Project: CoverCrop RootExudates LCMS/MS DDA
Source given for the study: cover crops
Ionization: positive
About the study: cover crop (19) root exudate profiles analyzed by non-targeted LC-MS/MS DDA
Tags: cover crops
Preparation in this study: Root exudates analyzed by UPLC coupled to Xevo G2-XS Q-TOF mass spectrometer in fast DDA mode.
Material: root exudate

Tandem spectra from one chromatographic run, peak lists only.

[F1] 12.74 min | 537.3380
Product m/z, relative abundance
89.0615, 15
144.0853, 32
166.1265, 11
210.1294, 18
241.1726, 11
254.1580, 26
326.0220, 12
413.3306, 29
421.2534, 11
437.2407, 11
497.2812, 100
497.3062, 18
515.7950, 15
525.2773, 16

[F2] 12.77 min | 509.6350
Product m/z, relative abundance
89.0616, 10
123.1151, 17
149.0995, 14
173.0546, 9
382.3683, 10
388.0981, 10
424.2317, 10
425.1943, 11
427.2411, 10
467.3405, 13
468.3248, 11
468.3562, 100
468.3776, 14
469.3658, 42

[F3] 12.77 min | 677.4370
Product m/z, relative abundance
108.0866, 10
237.0847, 6
260.2391, 7
385.1487, 6
391.1490, 20
399.3159, 9
413.2794, 21
439.1028, 6
543.2629, 7
577.4239, 17
602.0433, 12
609.3046, 7
622.3395, 14
677.4313, 100

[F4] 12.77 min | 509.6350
Product m/z, relative abundance
133.0866, 17
137.0641, 9
141.1595, 13
167.1195, 10
278.1951, 18
283.2013, 10
370.0292, 9
374.2604, 9
394.0854, 10
468.3219, 11
468.3548, 100
468.3802, 22
469.3739, 32
502.7506, 10

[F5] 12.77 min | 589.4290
Product m/z, relative abundance
111.0447, 18
137.1331, 15
146.0074, 25
161.0990, 20
169.0398, 17
231.1769, 18
277.1786, 100
277.1949, 21
296.2411, 22
368.2368, 19
388.9294, 18
457.4062, 17
504.2801, 25
523.9878, 19

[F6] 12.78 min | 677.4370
Product m/z, relative abundance
71.0857, 3
159.1196, 4
175.1391, 4
250.1141, 3
275.1724, 6
299.3113, 3
422.3234, 4
514.4915, 3
637.3917, 3
641.9117, 3
651.4019, 4
660.4739, 3
660.4980, 12
677.4389, 100

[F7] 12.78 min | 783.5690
Product m/z, relative abundance
393.2977, 100
393.3316, 2
394.3030, 24
397.2534, 2
413.2674, 43
414.2681, 7

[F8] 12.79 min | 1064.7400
Product m/z, relative abundance
441.2970, 12
597.4846, 11
607.4609, 10
685.4456, 100
685.4699, 19
686.4468, 21
687.4515, 11
739.5000, 11
810.5178, 13
838.5903, 15
951.6493, 24
952.6296, 14
958.1848, 10
1047.7382, 13

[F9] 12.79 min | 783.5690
Product m/z, relative abundance
393.2998, 100
394.2973, 18
394.3103, 8
394.3235, 3
413.2693, 35
414.2666, 11

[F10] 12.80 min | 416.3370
Product m/z, relative abundance
81.0734, 34
95.0806, 28
110.1109, 30
149.0938, 24
159.1191, 31
164.1217, 26
176.1147, 29
205.1263, 24
238.1584, 26
375.2725, 24
376.2821, 28
380.3379, 41
398.3537, 100
416.3317, 33

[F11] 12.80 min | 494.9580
Product m/z, relative abundance
83.0852, 53
93.0761, 66
117.0728, 37
133.0872, 100
219.1146, 47
231.9426, 39
267.1309, 31
294.2198, 34
332.1883, 57
384.2233, 31
403.3663, 60
413.2648, 99
428.2916, 30
437.3293, 30

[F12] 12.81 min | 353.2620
Product m/z, relative abundance
87.0285, 16
95.0878, 65
111.1182, 28
185.0188, 24
205.2021, 12
229.1684, 12
264.1216, 12
265.1940, 15
271.1987, 34
293.1753, 17
303.3151, 12
312.3296, 100
313.3313, 77
353.2621, 18

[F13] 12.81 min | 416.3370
Product m/z, relative abundance
119.0977, 28
125.0995, 25
150.0668, 30
164.0905, 24
173.1345, 29
176.1183, 62
189.1741, 24
231.1884, 40
253.2000, 24
356.3505, 28
375.2714, 100
380.3545, 39
398.3557, 73
399.3510, 27

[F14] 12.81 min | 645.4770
Product m/z, relative abundance
167.1491, 26
198.1182, 31
210.9771, 29
215.0576, 26
294.2777, 30
344.3960, 29
403.2563, 53
415.2141, 30
454.3661, 100
492.2680, 26
547.4405, 33
604.3372, 24
605.3997, 24
635.5288, 24

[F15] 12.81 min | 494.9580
Product m/z, relative abundance
89.0611, 22
113.0965, 35
133.0869, 38
155.1136, 36
181.1645, 30
208.8944, 26
210.1637, 50
226.1223, 23
275.1270, 27
413.3278, 52
413.3450, 100
414.3326, 23
455.3419, 23
455.3541, 66

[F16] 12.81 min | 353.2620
Product m/z, relative abundance
83.0816, 12
83.0882, 21
95.0853, 29
103.0783, 20
105.0673, 10
109.1019, 30
109.1069, 15
121.1005, 17
149.1373, 12
303.3053, 22
312.3177, 42
312.3287, 100
312.3501, 15
313.3331, 39

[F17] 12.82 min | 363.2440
Product m/z, relative abundance
109.1030, 51
144.0961, 56
149.0458, 90
159.1234, 86
163.0524, 45
177.0710, 64
179.1826, 53
203.1094, 45
205.1131, 49
246.1139, 52
276.2437, 36
290.2159, 40
313.2905, 100
315.1491, 43

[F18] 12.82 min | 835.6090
Product m/z, relative abundance
281.0563, 3
282.0428, 3
298.0831, 3
355.0559, 3
355.0666, 6
419.0416, 4
446.1150, 4
493.2971, 3
515.2545, 3
580.2672, 3
614.9926, 5
642.9186, 4
677.3377, 5
835.6155, 100

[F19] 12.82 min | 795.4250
Product m/z, relative abundance
164.0095, 13
325.9970, 16
400.2689, 25
475.1480, 13
633.2817, 14
640.5632, 15
660.0134, 12
664.4473, 22
692.4099, 16
734.5942, 14
737.4838, 12
753.1710, 12
768.5132, 20
795.4255, 100

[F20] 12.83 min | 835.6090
Product m/z, relative abundance
77.0394, 2
229.1575, 2
281.0630, 2
357.0687, 5
431.1014, 2
439.2834, 2
466.2909, 2
467.3466, 2
515.2791, 2
563.3914, 2
581.4702, 2
686.4542, 7
737.8167, 5
835.6122, 100

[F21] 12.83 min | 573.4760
Product m/z, relative abundance
123.1150, 3
235.8206, 3
236.1557, 35
236.1643, 100
237.1623, 15
253.1846, 3
263.1455, 4
411.3329, 3
413.2831, 4
445.2698, 4
490.0527, 6
511.4339, 3
516.2665, 3
550.9289, 5

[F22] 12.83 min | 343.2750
Product m/z, relative abundance
83.0845, 55
95.0900, 100
121.0899, 54
165.1387, 40
174.9749, 40
185.1363, 40
189.0791, 41
213.1671, 54
215.1428, 47
262.1645, 43
273.1447, 41
285.1807, 41
287.2380, 48
302.0922, 48

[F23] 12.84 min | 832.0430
Product m/z, relative abundance
221.0815, 13
222.0720, 6
281.0418, 8
281.0559, 15
355.0715, 100
356.0808, 8
369.1417, 10
423.3184, 11
429.0893, 15
434.1312, 7
494.3452, 6
503.1206, 7
600.3893, 8
832.0361, 48

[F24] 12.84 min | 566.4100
Product m/z, relative abundance
191.0696, 27
217.0518, 33
237.1495, 100
237.1655, 51
383.9747, 27
390.9648, 44
400.0740, 29
403.3849, 27
425.3979, 43
429.1705, 31
504.1499, 59
531.4951, 31
549.1382, 28
550.4846, 30

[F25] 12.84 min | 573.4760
Product m/z, relative abundance
105.0725, 4
107.0897, 3
236.1624, 100
237.1620, 4
237.1714, 7
300.3004, 3
337.0946, 8
389.2579, 8
441.4096, 3
485.4322, 3
512.4449, 5
515.2648, 6
516.2759, 8
573.4769, 7

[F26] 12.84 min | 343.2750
Product m/z, relative abundance
82.0741, 31
83.0828, 36
85.1030, 34
88.0242, 100
109.9964, 31
123.1242, 73
137.1403, 34
171.0154, 30
203.1458, 42
233.1647, 61
259.2164, 31
287.1806, 36
295.2919, 43
316.0009, 60

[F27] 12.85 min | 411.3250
Product m/z, relative abundance
138.1264, 38
145.1005, 61
159.1192, 42
174.1352, 37
175.1478, 56
186.1417, 53
213.1722, 40
215.1802, 44
227.1905, 60
252.1873, 56
260.0813, 41
272.2134, 100
370.3377, 92
371.3554, 56

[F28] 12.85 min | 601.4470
Product m/z, relative abundance
107.0835, 52
197.1328, 48
247.2076, 100
265.1503, 95
327.0182, 34
382.2082, 39
423.3406, 34
469.3170, 57
520.2676, 39
541.3908, 72
554.8578, 36
559.8495, 38
562.4989, 34
583.3615, 43

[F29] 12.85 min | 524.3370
Product m/z, relative abundance
115.0459, 48
205.0988, 60
214.1228, 100
214.1565, 66
235.1930, 48
258.1601, 54
283.1927, 48
324.2334, 86
365.2351, 50
367.2075, 48
444.3385, 48
506.3615, 48
507.2509, 50
524.3350, 74

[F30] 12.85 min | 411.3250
Product m/z, relative abundance
95.0864, 42
105.0727, 40
137.1374, 65
159.1220, 35
203.1537, 43
241.1194, 36
258.1154, 46
259.2141, 61
283.2475, 45
295.2408, 45
349.3633, 44
370.3201, 37
371.3261, 61
371.3398, 100

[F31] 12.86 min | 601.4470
Product m/z, relative abundance
89.0633, 46
106.0629, 42
174.1083, 77
263.2440, 100
273.0999, 42
336.1907, 62
388.3205, 50
400.1073, 48
453.3678, 56
481.2844, 54
519.2640, 69
520.2658, 90
543.4128, 96
544.4515, 65

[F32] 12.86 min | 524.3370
Product m/z, relative abundance
140.0730, 100
211.1339, 38
238.2512, 29
282.2833, 29
283.1860, 35
287.2360, 33
296.8631, 40
365.3480, 56
369.8117, 40
381.3395, 35
403.9891, 67
483.3458, 58
487.4086, 36
495.3366, 32

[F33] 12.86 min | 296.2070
Product m/z, relative abundance
137.0966, 52
138.0757, 67
138.1365, 56
149.0592, 44
151.1318, 52
186.1412, 100
226.1613, 92
240.1660, 45
251.1592, 45
253.1126, 44
253.1812, 66
256.2726, 72
267.1588, 58
296.2058, 66

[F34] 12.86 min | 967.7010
Product m/z, relative abundance
253.0832, 3
274.1844, 3
394.3523, 3
415.2298, 2
566.1395, 3
590.9281, 3
658.3887, 3
672.3955, 2
699.8417, 4
706.9819, 2
767.0151, 3
825.1940, 4
856.3969, 5
967.6971, 100

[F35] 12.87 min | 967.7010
Product m/z, relative abundance
108.0602, 37
251.1734, 59
300.0442, 43
599.3992, 35
620.4150, 80
651.0864, 52
653.3871, 52
678.1056, 100
814.5142, 52
868.6680, 50
886.9540, 57
887.5586, 37
915.7049, 61
927.3920, 39

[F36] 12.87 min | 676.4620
Product m/z, relative abundance
233.1751, 26
313.2740, 26
341.1661, 33
362.2382, 37
524.7225, 46
535.2360, 28
550.0173, 56
608.3138, 60
620.9183, 39
642.4241, 59
642.9243, 100
643.4217, 32
649.4324, 28
655.3666, 43

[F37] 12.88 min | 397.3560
Product m/z, relative abundance
93.0678, 26
95.0852, 22
107.0888, 18
109.0997, 56
119.0846, 21
121.1029, 19
135.1176, 58
145.1012, 21
147.1163, 100
161.1374, 79
189.1613, 20
229.1999, 24
257.2227, 26
287.2775, 21

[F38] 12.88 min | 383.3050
Product m/z, relative abundance
97.0964, 20
105.0678, 20
111.1173, 28
123.1155, 100
137.1397, 20
141.0063, 39
150.1365, 26
161.0058, 26
179.1125, 23
241.1274, 28
257.1953, 20
301.1905, 19
313.2668, 29
343.3099, 33

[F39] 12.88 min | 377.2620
Product m/z, relative abundance
93.0737, 63
132.9866, 44
135.1222, 63
149.1395, 100
163.0524, 46
184.0849, 43
191.0947, 48
205.0963, 50
219.1182, 57
233.1537, 65
294.2477, 40
318.3325, 76
326.3020, 46
327.3052, 88

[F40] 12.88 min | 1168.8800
Product m/z, relative abundance
175.0889, 15
408.2506, 22
429.3965, 14
516.2712, 11
517.3840, 17
531.2379, 11
563.8267, 20
951.1505, 18
1049.6611, 29
1051.5875, 12
1111.9028, 16
1128.7115, 13
1152.8383, 47
1168.8907, 100

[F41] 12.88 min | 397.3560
Product m/z, relative abundance
81.0701, 25
123.1165, 25
133.1051, 37
135.1183, 100
147.1144, 84
147.1226, 68
149.1333, 39
161.1334, 49
175.1493, 35
203.1790, 26
215.1754, 34
217.1973, 23
229.1948, 26
287.2844, 26

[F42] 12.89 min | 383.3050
Product m/z, relative abundance
73.0481, 68
81.0668, 100
91.0580, 66
95.0867, 72
109.1028, 68
123.1181, 98
142.1259, 87
149.0870, 89
205.2086, 74
207.2087, 94
219.0960, 64
298.2582, 92
302.2467, 68
331.3438, 72

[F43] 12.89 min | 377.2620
Product m/z, relative abundance
100.0479, 40
131.0891, 53
132.9970, 42
135.1194, 70
149.0419, 74
163.0612, 100
163.1507, 31
177.0776, 88
191.0851, 40
192.0360, 42
205.1063, 37
233.9501, 42
242.1973, 32
360.2742, 52

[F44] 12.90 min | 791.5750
Product m/z, relative abundance
117.0881, 42
173.1188, 39
207.0601, 42
237.0885, 87
244.1654, 47
445.2697, 42
578.5153, 100
578.7164, 48
586.4532, 44
588.8205, 48
659.4230, 71
686.7202, 52
710.9729, 47
763.4432, 42

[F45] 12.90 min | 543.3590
Product m/z, relative abundance
67.0224, 24
101.1266, 100
117.9544, 23
122.0681, 35
133.0865, 99
141.0841, 48
144.0728, 30
157.1184, 25
158.0739, 22
221.1427, 36
335.2666, 24
474.3399, 30
503.4125, 33
529.3687, 44

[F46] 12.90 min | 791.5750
Product m/z, relative abundance
101.0972, 3
115.0902, 4
121.1021, 3
186.1210, 3
329.2005, 7
389.2597, 4
474.3824, 3
529.4612, 8
563.3752, 3
576.1340, 3
727.4520, 4
755.5267, 8
787.5457, 4
791.5860, 100

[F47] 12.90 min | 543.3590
Product m/z, relative abundance
81.0368, 56
90.0648, 48
141.0595, 71
144.0758, 84
157.0803, 74
221.1353, 50
259.0902, 71
289.1844, 58
324.3220, 100
349.2230, 47
405.9705, 69
467.2777, 50
504.3271, 45
525.4427, 77

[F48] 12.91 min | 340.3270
Product m/z, relative abundance
88.0760, 2
114.1325, 5
172.1785, 4
281.0567, 4
284.2953, 100
285.2990, 12

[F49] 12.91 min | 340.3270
Product m/z, relative abundance
83.0900, 3
88.0774, 5
107.0594, 6
111.1251, 3
123.1247, 3
133.0718, 2
144.1375, 3
151.0806, 3
258.1052, 2
284.2964, 100
285.2965, 6
285.3071, 3
299.2292, 2

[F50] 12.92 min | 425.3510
Product m/z, relative abundance
95.0868, 54
107.0854, 63
119.0838, 56
121.0993, 62
121.1085, 48
123.1201, 42
135.1191, 100
147.1170, 68
149.1339, 65
189.1664, 63
191.1740, 54
191.1831, 74
203.1859, 80
217.2038, 48

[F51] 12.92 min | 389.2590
Product m/z, relative abundance
67.0569, 37
123.0908, 52
189.0845, 33
203.0845, 50
203.1842, 46
204.0996, 32
218.1212, 50
219.1860, 42
231.1240, 33
233.0925, 59
371.2816, 44
372.2804, 100
373.2864, 40
389.2613, 56

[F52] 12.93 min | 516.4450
Product m/z, relative abundance
108.0767, 5
218.0697, 5
235.1707, 5
262.2543, 100
263.2590, 13
263.2726, 13
275.0790, 4
307.0059, 6
341.3176, 5
401.1873, 6
411.3188, 4
427.4070, 7
499.3448, 4
499.4463, 4

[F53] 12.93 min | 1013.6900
Product m/z, relative abundance
131.0675, 3
217.1344, 3
503.3719, 2
532.8403, 2
663.9166, 2
671.4562, 2
671.5152, 4
725.0534, 3
732.1382, 2
835.5977, 5
858.3790, 3
896.0146, 7
963.5401, 3
1013.7044, 100

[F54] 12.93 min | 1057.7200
Product m/z, relative abundance
667.3630, 2
717.5786, 1
741.7753, 1
806.5125, 2
889.4444, 2
896.7100, 1
922.6055, 1
925.2627, 3
976.8839, 1
1016.1191, 2
1027.2278, 1
1034.4934, 2
1041.7584, 1
1057.7095, 100

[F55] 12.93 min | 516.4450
Product m/z, relative abundance
89.0574, 2
146.1156, 3
231.1050, 3
259.2433, 2
262.1323, 3
262.2538, 100
263.2566, 18
264.2725, 4
289.1265, 2
443.2540, 3
473.3255, 2
473.4013, 2
475.2516, 2
484.8108, 4

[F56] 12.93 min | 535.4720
Product m/z, relative abundance
93.0745, 6
219.2173, 6
250.2482, 7
262.2560, 100
263.2567, 98
264.2591, 11
280.2660, 19
281.2651, 13
281.2738, 9
325.3212, 9
352.8649, 14
407.2975, 6
495.3015, 9
517.5068, 6

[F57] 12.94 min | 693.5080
Product m/z, relative abundance
84.0683, 64
145.1169, 53
280.2686, 69
281.2701, 53
419.4060, 53
454.1186, 67
479.3854, 76
590.4431, 100
631.1160, 82
639.4811, 53
639.5316, 51
645.2889, 56
652.3885, 53
653.2350, 76

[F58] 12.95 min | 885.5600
Product m/z, relative abundance
354.1111, 3
427.2050, 2
441.4344, 1
458.1386, 1
501.2975, 1
569.2064, 1
572.3668, 1
599.0743, 2
645.3540, 2
645.4047, 1
786.1887, 1
849.4396, 1
869.9062, 2
885.5598, 100

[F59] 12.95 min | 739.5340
Product m/z, relative abundance
107.0963, 61
117.0886, 63
117.0977, 52
157.1053, 62
215.1412, 100
238.1838, 49
259.1813, 51
282.2913, 49
300.1712, 32
313.2766, 32
426.2322, 51
483.3022, 36
565.4709, 47
694.4076, 39

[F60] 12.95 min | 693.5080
Product m/z, relative abundance
73.0666, 60
83.0893, 93
128.0687, 76
280.2745, 62
381.1727, 69
398.1336, 71
409.2405, 76
421.3214, 100
506.2721, 86
519.2745, 60
562.3758, 55
591.9788, 62
613.8889, 86
681.4373, 60

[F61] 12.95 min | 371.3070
Product m/z, relative abundance
81.0694, 52
85.1003, 55
95.0859, 66
119.0478, 37
123.1176, 34
135.1273, 40
199.1487, 33
227.1862, 48
231.1278, 76
247.1910, 36
273.1815, 34
282.0583, 34
294.0642, 41
311.1497, 100

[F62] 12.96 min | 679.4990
Product m/z, relative abundance
117.0932, 100
159.1050, 37
175.1375, 46
175.1441, 21
233.1785, 26
303.2356, 57
332.1653, 37
367.2791, 25
492.4464, 23
538.4907, 22
550.9438, 44
552.9867, 21
600.3252, 21
662.4506, 33

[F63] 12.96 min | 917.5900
Product m/z, relative abundance
101.0603, 3
233.2340, 4
450.3832, 3
460.2838, 4
479.3065, 3
550.2804, 3
566.0520, 4
720.4130, 3
772.4084, 3
779.4147, 5
804.4478, 7
855.5939, 4
901.6386, 5
917.5950, 100

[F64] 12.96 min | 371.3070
Product m/z, relative abundance
83.0866, 95
86.1070, 52
97.1017, 100
101.0436, 75
105.0339, 44
107.0901, 73
109.1002, 54
123.0440, 46
148.1180, 54
155.1779, 63
274.1235, 58
289.2337, 71
330.2846, 48
354.2814, 54

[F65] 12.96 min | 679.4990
Product m/z, relative abundance
62.9113, 55
81.0670, 55
101.1049, 100
175.1260, 85
215.1466, 53
257.1847, 49
321.2369, 64
347.2386, 77
369.2853, 70
382.2834, 70
417.7731, 53
538.4476, 49
619.3884, 53
644.4577, 66

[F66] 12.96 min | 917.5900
Product m/z, relative abundance
243.2113, 5
282.1389, 2
299.2424, 3
363.9530, 2
511.2236, 2
517.3875, 2
605.3969, 3
665.6163, 2
699.4446, 4
790.3647, 3
800.4883, 3
836.9460, 2
891.5499, 2
917.5848, 100

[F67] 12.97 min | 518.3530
Product m/z, relative abundance
262.2596, 13
263.2729, 9
281.0634, 8
361.1955, 83
362.2018, 7
391.1053, 7
417.2593, 100
418.2519, 8
418.2642, 7
455.3954, 6
473.3173, 31
473.3381, 23
474.3221, 12
477.3449, 8

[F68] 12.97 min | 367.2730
Product m/z, relative abundance
81.0690, 25
95.0900, 42
111.1157, 33
123.1144, 97
177.0931, 34
183.1422, 45
193.0967, 70
253.1414, 30
303.2654, 27
317.3210, 100
318.3248, 50
318.3351, 33
326.2939, 51
349.2036, 34

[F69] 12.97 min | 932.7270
Product m/z, relative abundance
133.0944, 2
223.1517, 3
297.3180, 3
351.2310, 2
632.3519, 3
651.8295, 3
687.1127, 3
793.5463, 4
798.5891, 2
799.5937, 3
865.6252, 6
873.5156, 4
874.5715, 7
932.7376, 100

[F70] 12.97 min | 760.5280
Product m/z, relative abundance
117.0590, 3
124.0901, 9
186.1183, 6
189.1297, 4
206.1370, 4
295.9062, 6
495.3175, 4
517.4841, 4
539.4127, 5
540.4031, 4
671.5197, 4
696.6317, 3
737.9916, 4
760.5382, 100

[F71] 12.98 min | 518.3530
Product m/z, relative abundance
237.1997, 11
262.2556, 16
263.2584, 11
337.3600, 24
361.1826, 10
361.2003, 37
417.2592, 100
418.2597, 11
437.1909, 8
473.3039, 14
473.3253, 59
474.3578, 8
477.3338, 17
518.3513, 15

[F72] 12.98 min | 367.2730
Product m/z, relative abundance
81.0679, 47
107.0916, 100
109.1034, 54
120.0950, 46
137.1354, 34
149.0570, 29
151.1513, 71
152.0382, 94
217.1504, 33
224.0816, 61
283.2156, 42
284.3083, 71
285.2922, 29
294.1592, 49

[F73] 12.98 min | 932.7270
Product m/z, relative abundance
51.9846, 10
131.0748, 6
131.1000, 7
147.0999, 10
177.1160, 9
303.2184, 8
350.0163, 9
736.5195, 10
736.5405, 15
865.6313, 12
873.5726, 19
907.6742, 10
913.0482, 7
932.7156, 100

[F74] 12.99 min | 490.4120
Product m/z, relative abundance
179.1125, 20
187.1157, 19
221.1071, 18
222.1847, 27
273.1700, 21
291.2363, 100
318.2188, 21
365.3731, 16
400.2494, 23
408.2678, 18
430.4076, 21
445.3300, 33
450.2903, 36
450.3704, 22

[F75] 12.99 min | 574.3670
Product m/z, relative abundance
111.1172, 44
179.1190, 44
220.7502, 33
270.0372, 31
293.2418, 36
311.2083, 34
327.1995, 34
408.2200, 41
436.2311, 39
450.2285, 100
455.3264, 41
476.2299, 41
510.2181, 64
553.4850, 33

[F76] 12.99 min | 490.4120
Product m/z, relative abundance
85.0662, 17
207.1079, 20
222.1857, 28
291.2266, 19
291.2432, 100
292.2531, 15
296.3123, 22
336.0822, 16
423.2173, 17
430.3940, 38
461.2770, 17
472.4239, 15

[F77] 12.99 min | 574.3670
Product m/z, relative abundance
57.0312, 47
107.9632, 62
119.0832, 38
238.2148, 36
254.1599, 44
271.0305, 44
287.2172, 76
339.3023, 65
459.1188, 38
463.9227, 47
497.1396, 100
515.4556, 42
553.3860, 71
557.4083, 40

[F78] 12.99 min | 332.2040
Product m/z, relative abundance
119.0855, 38
120.0992, 49
133.0099, 41
133.1028, 100
140.0290, 41
232.1006, 34
240.2695, 43
241.2604, 36
246.1235, 33
271.0831, 41
287.0934, 89
289.1786, 33
289.7111, 43
303.1740, 92

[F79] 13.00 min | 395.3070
Product m/z, relative abundance
81.0677, 31
90.0620, 27
95.0835, 43
97.1007, 26
121.1079, 33
123.1171, 100
137.1361, 37
145.1001, 29
149.1290, 38
173.1710, 33
187.1483, 24
199.1503, 29
213.2449, 26
297.2701, 28

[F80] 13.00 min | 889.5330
Product m/z, relative abundance
245.0318, 1
255.0524, 2
276.0395, 2
427.9974, 2
430.0825, 2
548.1998, 2
569.2404, 2
635.4110, 1
669.7638, 3
670.4608, 3
806.9657, 2
820.8906, 2
821.6034, 3
889.5256, 100

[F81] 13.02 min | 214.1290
Product m/z, relative abundance
118.0676, 16
130.0667, 10
143.0721, 11
144.0839, 54
157.0858, 21
158.1026, 37
170.0378, 11
170.1005, 15
171.1075, 76
172.1144, 22
184.1104, 100
185.1138, 23
198.1276, 37
198.1388, 25

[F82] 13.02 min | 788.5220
Product m/z, relative abundance
112.1287, 6
117.0945, 5
223.1522, 2
285.2425, 2
440.2005, 3
527.3284, 3
550.5068, 2
641.5173, 2
717.4534, 2
726.5827, 2
729.5334, 4
736.9684, 2
745.3585, 2
788.5257, 100

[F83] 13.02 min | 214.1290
Product m/z, relative abundance
90.9042, 9
118.0687, 12
130.0758, 10
143.0754, 13
157.0893, 40
158.0959, 41
170.0944, 14
171.1060, 26
184.1120, 100
185.1199, 16
198.1226, 12
198.1304, 12
199.1411, 41
212.1441, 16

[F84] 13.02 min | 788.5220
Product m/z, relative abundance
257.1578, 4
353.0514, 5
410.3273, 3
417.2211, 5
550.5172, 3
568.5526, 6
596.9199, 6
611.4270, 4
647.4230, 3
703.3529, 5
716.4745, 3
731.3216, 5
760.4784, 3
788.5198, 100

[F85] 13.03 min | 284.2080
Product m/z, relative abundance
78.9915, 6
135.1135, 6
155.0743, 7
184.1306, 6
197.1280, 5
198.1254, 17
198.1384, 19
199.1350, 100
200.1326, 5
226.0970, 5
227.1643, 6
258.0954, 5
269.1671, 5
278.8426, 5

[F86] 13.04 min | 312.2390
Product m/z, relative abundance
95.0862, 94
98.9833, 84
121.0761, 72
135.0807, 42
157.0909, 64
185.1276, 90
199.1434, 43
213.1580, 70
226.1657, 100
229.0993, 43
255.1097, 67
268.1145, 83
277.1769, 52
282.1281, 64

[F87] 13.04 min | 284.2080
Product m/z, relative abundance
87.0471, 7
115.9658, 15
160.1169, 9
161.1072, 7
198.1232, 7
199.1324, 100
199.1394, 41
199.1747, 9
200.1404, 7
211.0626, 7
255.1357, 9
255.1985, 7
266.1638, 7
267.1100, 7

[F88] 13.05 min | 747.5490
Product m/z, relative abundance
89.0570, 30
191.9436, 34
293.8626, 31
396.2560, 100
447.2117, 49
450.1084, 32
548.8636, 30
556.6959, 49
562.3149, 34
608.1515, 91
624.9193, 38
672.5805, 32
674.5249, 45
702.3546, 34

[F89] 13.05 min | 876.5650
Product m/z, relative abundance
59.0469, 5
521.5914, 5
551.4141, 6
608.3171, 5
644.3878, 9
650.3989, 5
659.4482, 8
688.5687, 5
723.4748, 5
727.5819, 5
735.5869, 4
761.3359, 5
788.5452, 7
876.5590, 100

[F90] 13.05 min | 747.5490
Product m/z, relative abundance
90.0643, 9
250.0335, 9
301.1926, 12
302.2000, 11
417.2208, 17
417.3512, 10
476.1646, 11
527.3310, 9
657.5920, 11
659.3950, 14
661.4719, 16
679.4287, 9
720.4760, 12
747.5379, 100

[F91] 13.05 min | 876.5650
Product m/z, relative abundance
108.0740, 3
296.1022, 3
355.0765, 5
366.2732, 5
375.3919, 3
415.0509, 6
429.0872, 3
464.2949, 4
675.3562, 4
697.6465, 3
734.4485, 6
836.4041, 3
838.5839, 4
876.5658, 100
